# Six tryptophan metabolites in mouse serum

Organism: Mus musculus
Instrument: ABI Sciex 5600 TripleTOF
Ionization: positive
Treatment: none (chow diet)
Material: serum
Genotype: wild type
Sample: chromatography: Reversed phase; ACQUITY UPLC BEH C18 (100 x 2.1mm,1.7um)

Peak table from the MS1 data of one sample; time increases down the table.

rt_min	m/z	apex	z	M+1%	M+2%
15.11	639.426	2.0e3	-	-	-
15.11	874.579	1.6e3	1	70	-
15.11	818.583	1.4e3	-	-	-
15.11	533.877	1.2e3	-	-	-
15.11	645.462	1.2e3	2	90	-
15.11	637.454	1.0e3	-	-	-
15.11	790.008	1.0e3	-	-	-
15.11	813.538	9.7e2	-	-	-
15.11	421.249	7.3e2	-	-	-
15.11	729.588	7.0e2	-	-	-
15.15	740.521	1.5e3	2	57	-
15.15	509.277	1.3e3	-	-	-
15.15	503.332	1.1e3	-	-	-
15.15	283.263	1.0e3	-	-	-
15.15	401.764	8.8e2	-	-	-
15.15	718.461	8.2e2	-	-	-
15.20	745.482	2.3e3	-	-	-
15.20	617.417	1.7e3	-	-	-
15.20	733.592	1.6e3	-	-	-
15.20	568.346	1.0e3	-	-	-
15.20	410.256	7.6e2	-	-	-
15.20	860.577	6.1e2	-	-	-
15.24	625.928	2.7e3	2	83	-
15.24	558.352	2.7e3	-	-	-
15.24	743.000	2.0e3	2	89	-
15.24	820.531	1.4e3	-	-	-
15.24	774.557	1.2e3	-	-	-
15.24	879.541	1.1e3	-	-	-
15.24	803.600	9.7e2	-	-	-
15.24	614.937	7.8e2	-	-	-
15.24	855.551	6.4e2	-	-	-
15.24	616.427	5.5e2	-	-	-
15.28	594.446	2.6e3	-	-	-
15.28	530.869	1.3e3	-	-	-
15.28	712.473	9.5e2	2	67	-
15.28	702.471	7.5e2	-	-	-
15.33	723.467	2.3e3	2	60	-
15.33	674.438	2.1e3	-	-	-
15.33	720.990	2.1e3	2	91	-
15.33	375.251	1.4e3	-	-	-
15.33	418.741	1.4e3	2	69	-
15.33	818.574	1.3e3	-	-	-
15.33	844.533	1.1e3	-	-	-
15.33	606.926	8.1e2	-	-	-
15.33	469.363	7.6e2	-	-	-
15.37	603.915	2.1e3	2	56	-
15.37	532.352	1.8e3	-	-	-
15.37	574.386	1.7e3	-	-	-
15.37	868.532	1.2e3	-	-	-
15.37	788.606	1.0e3	-	-	-
15.37	615.438	8.2e2	-	-	-
15.37	350.292	4.7e2	-	-	-
15.41	699.476	1.5e3	-	-	-
15.41	544.339	1.2e3	-	-	-
15.41	840.541	9.0e2	-	-	-
15.41	228.198	4.8e2	-	-	-
15.45	595.404	1.4e3	-	-	-
15.45	675.446	1.2e3	-	-	-
15.45	646.275	9.3e2	-	-	-
15.45	691.459	8.6e2	-	-	-
15.45	721.988	7.7e2	-	-	-
15.45	592.924	7.1e2	-	-	-
15.50	738.501	2.8e3	-	-	-
15.50	816.580	2.7e3	1	49	-
15.50	870.540	2.5e3	-	-	-
15.50	622.406	2.3e3	1	31	64
15.50	856.577	2.1e3	1	35	-
15.50	487.295	1.8e3	-	-	-
15.50	584.408	1.8e3	-	-	-
15.50	431.747	1.7e3	-	-	-
15.50	788.650	1.7e3	-	-	-
15.50	508.856	1.7e3	-	-	-
15.50	847.548	1.7e3	-	-	-
15.50	649.420	1.5e3	-	-	-
15.50	432.747	1.4e3	-	-	-
15.50	759.564	1.4e3	-	-	-
15.50	845.535	1.4e3	-	-	-
15.50	551.503	1.4e3	-	-	-
15.50	696.501	1.3e3	-	-	-
15.50	361.166	1.3e3	-	-	-
15.50	864.463	1.3e3	-	-	-
15.50	682.425	1.2e3	-	-	-
15.50	722.503	1.2e3	-	-	-
15.50	660.429	1.1e3	-	-	-
15.50	704.448	1.1e3	-	-	-
15.50	818.529	1.0e3	-	-	-
15.50	785.510	1.0e3	-	-	-
15.50	734.597	9.9e2	-	-	-
15.50	706.465	9.7e2	-	-	-
15.50	800.571	9.3e2	-	-	-
15.50	631.404	9.2e2	-	-	-
15.50	793.554	7.8e2	-	-	-
15.50	84.995	7.1e2	-	-	-
15.54	606.397	2.9e3	2	70	-
15.54	812.538	2.8e3	1	49	-
15.54	764.521	2.8e3	-	-	-
15.54	502.329	2.6e3	-	-	-
15.54	698.975	2.1e3	1	57	-
15.54	445.367	2.0e3	-	-	-
15.54	838.560	1.9e3	-	-	-
